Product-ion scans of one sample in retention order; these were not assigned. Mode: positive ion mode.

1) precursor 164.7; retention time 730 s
58.9|241;101.8|70;105.8|75;120.0|133;130.9|162;131.7|143;132.8|680;133.6|290;146.1|122;146.7|52;149.7|741;150.6|999;164.5|64

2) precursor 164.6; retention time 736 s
102.7|71;105.2|129;117.5|210;119.7|443;131.8|474;132.8|276;133.7|624;134.6|101;146.7|108;148.8|108;149.7|225;150.7|999;153.4|104;164.4|224

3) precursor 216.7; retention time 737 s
112.9|75;138.5|106;172.8|83;183.6|72;184.9|294;198.8|999;199.8|57;216.9|131

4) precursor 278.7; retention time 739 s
84.9|71;149.1|328;180.7|74;203.5|100;204.8|999;234.8|101;236.5|59

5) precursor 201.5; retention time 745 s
112.7|85;123.5|386;128.8|198;154.3|92;155.9|373;159.0|227;162.6|159;168.5|999;170.7|35;172.4|94;182.8|443;184.7|206;186.4|268

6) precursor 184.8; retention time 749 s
70.1|96;107.1|97;120.8|337;121.8|32;124.9|538;128.5|242;148.9|78;152.1|333;156.9|242;166.8|999;169.7|128

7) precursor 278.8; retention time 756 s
148.7|333;166.8|246;202.6|53;204.6|999;206.6|55;213.9|177;247.9|295;249.9|49;261.2|78;264.2|179

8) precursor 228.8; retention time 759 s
75.8|281;114.1|42;151.0|259;154.2|446;182.2|133;193.8|77;196.0|275;202.4|130;209.8|959;210.9|999;211.9|888;217.4|400;228.7|456

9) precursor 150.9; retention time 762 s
96.5|207;107.0|999;121.6|375;122.9|120;132.7|265;136.5|179

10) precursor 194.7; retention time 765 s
58.0|134;59.8|84;88.9|252;111.0|106;132.9|72;137.7|94;161.8|169;166.3|42;167.7|77;176.8|999;179.6|125;180.6|270;182.8|48;194.4|229

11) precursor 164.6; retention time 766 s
58.7|116;80.9|81;102.3|178;106.6|114;107.7|102;119.9|194;125.6|182;131.7|279;132.8|679;133.6|203;149.7|999;150.6|185;164.5|249

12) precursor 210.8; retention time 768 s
108.5|35;110.8|41;121.0|94;125.0|47;141.3|39;149.0|999;164.7|46;174.9|78;177.8|106;178.8|60;183.1|50;189.5|37;192.6|300;193.7|33;206.7|67

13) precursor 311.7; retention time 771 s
181.0|101;227.2|156;256.8|112;265.0|38;265.7|157;266.6|242;269.8|318;277.0|52;278.7|132;286.3|184;292.3|398;294.3|999;296.8|106

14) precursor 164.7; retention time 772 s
89.8|114;102.8|212;119.6|179;120.7|321;123.0|388;129.2|35;131.7|175;132.8|999;133.8|85;146.8|282;149.7|181;150.5|583

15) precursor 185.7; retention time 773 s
70.6|123;82.8|47;112.7|178;125.8|120;127.0|247;128.7|48;148.8|163;150.9|83;156.8|495;158.1|65;166.8|744;167.9|209;168.8|999;170.5|149;171.7|92;180.6|80

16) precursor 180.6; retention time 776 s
86.8|147;104.9|256;107.8|50;117.4|105;120.2|84;122.8|999;134.9|163;135.6|76;141.3|174;147.9|136;148.6|64;152.9|144;162.9|592;166.6|51;180.9|79

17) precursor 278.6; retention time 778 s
108.8|168;149.0|268;165.9|100;200.4|103;204.6|999;219.2|52;224.6|246;233.0|135;256.6|48;260.7|259;264.5|369

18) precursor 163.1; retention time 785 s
88.7|374;91.1|170;105.0|732;106.8|999;116.6|429;130.8|149;132.0|259;133.6|121;144.8|450;148.5|816;149.8|208;154.7|187

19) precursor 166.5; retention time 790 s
104.9|72;107.0|37;119.9|279;120.9|217;131.1|100;132.6|30;134.6|989;148.8|460;151.5|213;152.6|999;166.5|67

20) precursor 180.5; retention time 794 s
80.9|55;105.0|178;112.9|59;122.7|92;137.8|146;148.7|336;152.8|37;162.9|999;165.6|52;166.6|210;180.7|223

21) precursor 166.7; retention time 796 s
104.7|48;119.9|324;121.1|32;132.9|45;133.7|83;134.8|852;148.7|148;151.5|150;152.6|999;166.7|497

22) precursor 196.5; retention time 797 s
98.7|31;108.8|55;136.8|41;160.1|42;163.1|87;163.7|999;169.3|33;174.7|37;177.8|115;178.8|118;180.5|188;181.4|541

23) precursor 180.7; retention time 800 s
70.0|43;80.9|70;105.0|151;119.5|132;122.6|149;148.7|477;152.5|242;153.1|44;162.8|999;166.4|299;180.8|55

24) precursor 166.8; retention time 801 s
104.8|42;106.9|103;120.0|157;120.8|32;125.0|49;134.7|999;138.9|175;148.6|167;149.3|42;152.1|205;152.7|797;166.5|188

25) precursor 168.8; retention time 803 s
80.6|32;84.8|34;94.9|123;106.6|32;109.3|59;110.0|63;112.0|55;122.6|140;125.6|48;126.8|64;132.7|73;136.6|452;150.8|999;151.5|56;153.5|52;154.4|194;168.8|128

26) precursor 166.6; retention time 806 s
92.8|68;107.0|67;108.0|171;109.4|53;120.2|295;134.7|982;147.9|144;148.7|185;151.9|208;152.6|999;153.5|83;166.8|206

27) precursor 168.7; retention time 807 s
93.0|43;122.9|185;132.9|39;135.7|165;136.9|755;149.9|161;150.9|999;151.9|65;153.9|368;154.8|760;168.8|366

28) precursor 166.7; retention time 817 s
98.8|66;104.9|76;119.8|278;134.7|501;148.9|100;151.9|72;152.6|999;163.9|61;166.7|201

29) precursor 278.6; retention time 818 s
120.1|87;148.9|344;149.6|74;204.6|999;227.9|69;232.9|265;249.5|111;259.8|68;260.6|51;263.3|81;268.6|53

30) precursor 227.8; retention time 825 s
114.0|140;150.8|52;165.2|84;191.1|51;194.7|58;209.1|184;210.8|999

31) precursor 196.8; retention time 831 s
112.6|89;127.0|139;148.5|67;161.1|68;163.6|999;164.5|217;178.9|949;181.2|537;195.2|47

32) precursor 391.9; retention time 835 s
112.9|30;148.9|999;150.0|52;165.5|42;166.7|676;167.5|31;260.6|235;278.8|664;279.8|96

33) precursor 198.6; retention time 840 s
110.8|77;112.8|125;122.8|320;134.7|598;138.8|162;152.2|86;160.9|187;163.2|186;166.1|690;166.7|499;178.8|94;179.9|245;180.7|999;183.4|364;184.5|182;186.0|180;198.5|49

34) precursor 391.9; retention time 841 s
149.0|999;166.8|432;180.5|36;259.8|32;260.7|106;278.7|559;279.8|38;308.4|34

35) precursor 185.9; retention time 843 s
80.6|37;96.8|49;104.1|69;148.9|101;150.8|36;152.3|72;153.0|140;166.9|465;167.7|368;168.8|999;171.8|400

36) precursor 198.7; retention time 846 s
110.8|237;126.8|419;151.3|352;163.0|190;166.6|999;172.8|34;179.8|255;180.8|539;183.6|538;184.5|139;187.7|366;188.8|98;195.4|172

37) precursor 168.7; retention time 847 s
93.1|153;105.0|132;120.2|92;132.8|297;135.9|144;136.7|568;140.0|86;146.7|99;150.7|999;153.2|44;154.6|703;166.9|44;168.7|233

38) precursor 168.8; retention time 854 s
56.0|90;107.0|153;123.1|204;125.9|54;132.9|257;136.7|278;140.6|85;145.9|92;149.6|70;150.7|999;151.8|40;154.6|371;168.7|147

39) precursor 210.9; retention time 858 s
95.0|41;98.9|44;136.8|30;148.9|999;150.8|79;164.8|103;178.3|89;180.8|58;183.9|45;192.6|329;196.8|141

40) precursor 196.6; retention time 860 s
104.9|44;135.9|33;153.2|40;153.8|74;160.4|132;163.6|999;178.1|64;178.8|305;181.4|314

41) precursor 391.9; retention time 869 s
149.0|999;150.0|112;166.8|581;259.6|39;260.6|156;278.7|463;279.9|66;334.0|79

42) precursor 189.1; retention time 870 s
119.1|316;129.0|189;133.1|182;140.5|379;156.7|333;160.8|51;170.2|270;171.0|999;188.7|395

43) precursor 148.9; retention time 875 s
44.8|99;115.9|101;116.7|999;121.2|40;129.9|82;130.7|49;131.5|50;133.7|188;134.4|342;148.6|39

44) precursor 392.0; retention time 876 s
149.0|999;166.8|493;180.8|103;254.9|35;260.4|121;261.6|66;275.3|37;278.7|512;279.8|73

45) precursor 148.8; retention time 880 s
101.8|57;104.9|76;115.9|165;116.7|999;120.6|48;130.5|48;132.8|41;134.6|583;138.4|36;148.7|49

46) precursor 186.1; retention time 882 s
106.8|47;122.0|72;150.7|334;153.4|85;156.8|34;165.7|52;167.1|170;168.8|999;171.8|65

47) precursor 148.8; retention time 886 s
84.9|31;102.7|68;116.6|999;120.4|96;121.1|193;129.8|80;130.8|180;133.3|31;134.5|715;148.6|196

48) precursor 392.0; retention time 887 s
112.7|33;148.2|33;149.1|999;150.1|76;166.8|334;260.3|98;261.5|31;278.0|75;278.8|384;279.9|85;349.0|39;360.6|43

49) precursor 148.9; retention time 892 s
84.8|81;101.9|36;102.6|49;105.0|111;115.9|51;116.6|999;129.9|33;130.8|47;134.6|309;148.6|115

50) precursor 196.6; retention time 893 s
132.9|115;155.0|47;161.0|49;163.7|999;164.8|67;178.9|475;179.6|101;181.6|504;182.7|83

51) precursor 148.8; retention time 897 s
73.0|44;85.2|40;102.8|56;116.7|999;129.9|111;130.9|102;134.7|322;148.5|125

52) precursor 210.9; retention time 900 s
94.0|56;148.9|999;150.9|30;174.9|152;178.9|45;181.2|45;192.7|176;195.0|38;196.7|63

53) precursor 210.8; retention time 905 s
104.9|58;108.7|66;123.0|101;136.7|120;137.7|37;149.0|999;168.2|61;174.8|109;175.7|195;183.1|108;189.7|91;192.6|283

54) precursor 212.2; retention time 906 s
131.3|259;148.9|112;150.0|554;169.8|347;176.8|122;179.4|40;192.8|260;194.7|999;198.6|148;202.4|228;212.2|179

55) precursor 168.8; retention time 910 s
95.0|51;106.9|54;111.2|54;121.9|108;132.6|265;136.8|299;140.9|163;149.8|226;150.8|999;154.5|327;168.7|154

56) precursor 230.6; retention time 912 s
148.3|428;187.7|763;202.9|329;212.9|999;213.9|46;219.5|529

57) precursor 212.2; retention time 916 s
123.0|68;134.8|58;149.0|102;149.7|187;150.4|100;156.8|211;165.6|59;174.6|164;176.3|260;194.1|530;195.0|999;198.6|85

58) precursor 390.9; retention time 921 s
149.0|999;163.0|83;166.8|659;243.5|38;259.4|85;260.4|195;278.7|605;343.7|47;345.1|33;372.0|62

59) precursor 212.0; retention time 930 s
95.0|165;113.0|80;122.9|74;131.2|201;139.3|189;141.0|170;149.0|815;149.9|999;157.0|66;164.7|294;175.6|870;176.9|592;182.4|51;183.7|275;184.7|208;187.1|89;190.8|79;192.9|65;194.2|386;194.9|281

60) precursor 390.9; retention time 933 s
112.6|53;149.0|999;166.1|120;166.9|479;260.3|161;278.7|611;371.6|39;379.3|36

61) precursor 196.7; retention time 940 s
69.7|95;82.7|189;96.1|110;127.1|85;141.1|99;147.8|90;159.9|70;160.6|174;163.7|999;169.0|167;178.8|123;181.2|430

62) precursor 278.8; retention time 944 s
149.0|278;166.0|38;166.6|113;204.6|999;205.6|46;247.0|138;253.7|40;260.9|196

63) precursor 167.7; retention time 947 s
95.1|118;105.1|133;106.9|106;121.0|274;131.8|86;133.9|93;134.8|999;145.7|161;149.0|524;150.7|879;152.1|478;152.8|626;156.4|225;167.5|174

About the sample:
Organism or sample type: Pseudomonas aeruginosa
Mass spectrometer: LCQ Advantage
Run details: strain: PA14; treatment: untreated
Study: Biofilm inhibitor taurolithocholic acid alters colony morphology, specialized metabolism, and virulence of Pseudomonas aeruginosa
Repository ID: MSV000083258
